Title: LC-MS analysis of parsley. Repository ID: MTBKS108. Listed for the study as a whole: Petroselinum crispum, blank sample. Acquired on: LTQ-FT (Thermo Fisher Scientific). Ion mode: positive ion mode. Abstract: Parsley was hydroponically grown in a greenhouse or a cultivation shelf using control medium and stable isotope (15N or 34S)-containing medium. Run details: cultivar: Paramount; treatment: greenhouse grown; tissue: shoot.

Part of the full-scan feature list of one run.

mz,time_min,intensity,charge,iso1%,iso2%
480.4414,38.14,3.8e4,-,-,-
613.8927,38.14,3.6e4,-,-,-
690.6254,38.14,3.2e4,-,-,-
483.2802,38.17,7.7e4,1,27,-
736.6769,38.17,3.3e4,-,-,-
434.2023,38.20,3.9e4,-,-,-
476.2702,38.20,3.4e4,-,-,-
183.0864,38.20,3.3e4,-,-,-
625.1767,38.20,2.8e4,1,37,-
876.3702,38.20,2.8e4,1,54,-
716.2587,38.23,7.8e4,1,33,-
884.4130,38.23,5.6e4,1,36,-
615.2502,38.23,3.0e4,1,23,-
314.1057,38.27,6.2e4,1,20,-
530.2268,38.27,4.7e4,1,20,-
1052.2714,38.27,4.3e4,1,61,-
526.1876,38.27,3.5e4,-,-,-
462.2546,38.27,3.0e4,-,-,-
338.1056,38.27,2.7e4,-,-,-
820.3425,38.30,1.2e5,1,40,-
465.2332,38.30,6.4e4,1,28,-
581.5739,38.30,3.6e4,-,-,-
649.9925,38.30,3.4e4,-,-,-
423.1798,38.30,3.0e4,-,-,-
796.3427,38.34,6.3e4,1,31,-
874.3534,38.34,5.9e4,1,41,-
333.1908,38.34,4.3e4,-,-,-
518.2446,38.34,4.0e4,-,-,-
581.6092,38.34,3.7e4,-,-,-
447.2225,38.37,7.3e4,1,27,-
354.1759,38.37,3.5e4,-,-,-
315.1802,38.37,2.9e4,-,-,-
528.1924,38.40,5.1e4,-,-,-
578.2476,38.40,4.6e4,1,25,-
425.0925,38.40,3.4e4,-,-,-
573.2758,38.40,3.1e4,-,-,-
309.1908,38.43,1.1e5,1,18,-
627.1923,38.43,5.9e4,1,30,-
644.2186,38.47,4.1e4,1,34,-
703.3154,38.47,2.7e4,1,26,-
478.1920,38.50,1.0e5,1,20,-
454.2282,38.50,4.4e4,1,20,-
611.1608,38.50,3.9e4,1,43,-
672.2863,38.50,3.1e4,-,-,-
371.2064,38.53,9.8e4,1,18,-
183.0863,38.53,3.3e4,-,-,-
526.2496,38.53,3.3e4,-,-,-
510.2180,38.53,3.0e4,-,-,-
581.5729,38.56,3.6e4,-,-,-
649.9900,38.56,3.2e4,-,-,-
650.0036,38.59,3.8e4,-,-,-
736.6674,38.59,3.0e4,-,-,-
295.1571,38.62,1.0e5,1,11,-
358.2257,38.62,8.7e4,1,12,-
456.2075,38.62,3.8e4,1,26,-
561.2179,38.62,2.9e4,-,-,-
1381.2141,38.65,2.8e4,-,-,-
427.1235,38.65,2.8e4,-,-,-
348.2018,38.69,4.4e4,-,-,-
345.1373,38.69,3.9e4,-,-,-
650.0147,38.69,3.7e4,-,-,-
430.2648,38.72,1.0e5,1,19,-
1453.3381,38.72,6.4e4,1,80,39
562.2894,38.72,3.3e4,-,-,-
407.1889,38.72,3.1e4,-,-,-
581.5786,38.76,4.1e4,-,-,-
526.1889,38.76,3.9e4,-,-,-
480.4364,38.76,3.0e4,-,-,-
613.8839,38.76,2.7e4,-,-,-
452.2129,38.79,1.1e5,1,23,-
489.2908,38.79,2.9e4,-,-,-
417.1756,38.79,2.9e4,1,24,-
472.1750,38.82,6.0e4,1,21,-
554.2447,38.82,3.0e4,-,-,-
484.2755,38.89,9.7e4,1,21,-
309.1908,38.89,6.8e4,1,22,-
209.1537,38.89,3.4e4,-,-,-
449.2384,38.89,2.8e4,1,22,-
404.1550,38.89,2.8e4,-,-,-
571.2787,38.92,3.8e4,-,-,-
526.2069,38.92,3.6e4,-,-,-
667.1512,38.92,2.9e4,-,-,-
652.3574,38.92,2.8e4,-,-,-
741.2030,38.92,2.7e4,1,67,-
645.2553,38.95,9.3e4,1,26,8
589.2887,38.95,2.8e4,-,-,-
382.2073,38.98,5.4e4,1,16,-
404.2280,38.98,4.9e4,1,26,20
549.1243,38.98,4.9e4,1,34,-
757.2195,38.98,3.8e4,1,33,-
592.3542,39.01,8.7e4,1,26,-
385.2432,39.01,7.5e4,1,19,-
547.2966,39.01,6.6e4,1,27,-
569.2783,39.01,3.3e4,1,37,-
404.1553,39.01,3.1e4,-,-,-
354.1007,39.05,7.4e4,1,16,-
372.2228,39.05,4.2e4,-,-,-
284.1701,39.05,3.8e4,-,-,-
650.0260,39.08,2.8e4,-,-,-
482.2599,39.11,8.2e4,1,22,4
